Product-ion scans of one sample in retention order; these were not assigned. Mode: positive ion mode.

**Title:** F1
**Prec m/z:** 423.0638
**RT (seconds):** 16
m/e,int
365.1046,1.000
203.0515,0.636
185.0408,0.226
366.1084,0.118
204.0552,0.039
367.1096,0.019
186.0453,0.012

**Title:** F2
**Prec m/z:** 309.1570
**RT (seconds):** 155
m/e,int
275.0904,1.000
225.0758,0.763
181.0488,0.546
129.0257,0.482
231.0645,0.412
151.0389,0.363
173.0524,0.318
260.0642,0.226
280.1228,0.187
276.0948,0.182

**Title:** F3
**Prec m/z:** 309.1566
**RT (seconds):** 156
m/e,int
275.0898,1.000
225.0746,0.794
181.0489,0.763
129.0246,0.731
231.0629,0.458
151.0368,0.324
260.0659,0.203
173.0505,0.153
276.0960,0.130
242.0569,0.109

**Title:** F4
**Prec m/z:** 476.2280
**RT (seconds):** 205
m/e,int
221.0800,1.000
177.0558,0.161
222.0843,0.160
145.0297,0.086
417.1574,0.063
110.0710,0.025
206.0523,0.021
213.1243,0.019
418.1599,0.019
129.1050,0.017

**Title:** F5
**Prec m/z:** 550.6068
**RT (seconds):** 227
m/e,int
460.7388,1.000
129.1014,0.679
461.2427,0.381
120.0800,0.252
240.1335,0.184
417.7232,0.164
452.2272,0.161
417.2230,0.139
201.1226,0.133
461.7409,0.127

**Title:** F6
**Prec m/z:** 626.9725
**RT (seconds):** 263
m/e,int
624.0334,1.000
623.0311,0.140
120.0804,0.119
625.0359,0.086
477.9914,0.074
542.0076,0.063
207.1108,0.053
541.0090,0.044
129.1033,0.037
622.0369,0.031

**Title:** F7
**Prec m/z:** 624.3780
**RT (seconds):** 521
m/e,int
622.0286,1.000
540.0052,0.107
477.9887,0.038
558.0169,0.035
475.9923,0.024
455.9863,0.019
393.9701,0.018
415.9741,0.014
413.9749,0.014
541.0078,0.012

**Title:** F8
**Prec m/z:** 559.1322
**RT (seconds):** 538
m/e,int
559.1317,1.000
357.0689,0.046
223.0582,0.031
225.0450,0.028

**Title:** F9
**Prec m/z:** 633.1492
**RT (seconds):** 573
m/e,int
633.1507,1.000
357.0673,0.080
362.0322,0.048
355.0714,0.046
286.0169,0.043
300.0560,0.034

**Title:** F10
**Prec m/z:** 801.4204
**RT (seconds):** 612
m/e,int
633.5070,1.000
634.5082,0.449
621.4876,0.135
635.5078,0.126
745.4805,0.119
146.9826,0.084
184.0695,0.070
659.5232,0.067
622.4906,0.060
746.4720,0.054

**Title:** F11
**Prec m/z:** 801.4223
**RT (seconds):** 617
m/e,int
633.5059,1.000
634.5079,0.484
659.5251,0.193
745.4741,0.132
146.9794,0.117
635.5070,0.115
660.5228,0.110
622.4866,0.077
184.0722,0.072
621.4879,0.060

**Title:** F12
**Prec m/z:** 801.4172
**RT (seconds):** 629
m/e,int
633.5067,1.000
634.5104,0.390
659.5251,0.164
635.5142,0.078
660.5238,0.057
799.5317,0.053
383.3186,0.051
146.9846,0.044
545.4617,0.037
745.4785,0.030

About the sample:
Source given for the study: food metagenome
Instrument: maXis
Sample: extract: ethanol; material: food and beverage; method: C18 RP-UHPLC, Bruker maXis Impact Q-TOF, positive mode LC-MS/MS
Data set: Global Foodomics dataset 3500
Repository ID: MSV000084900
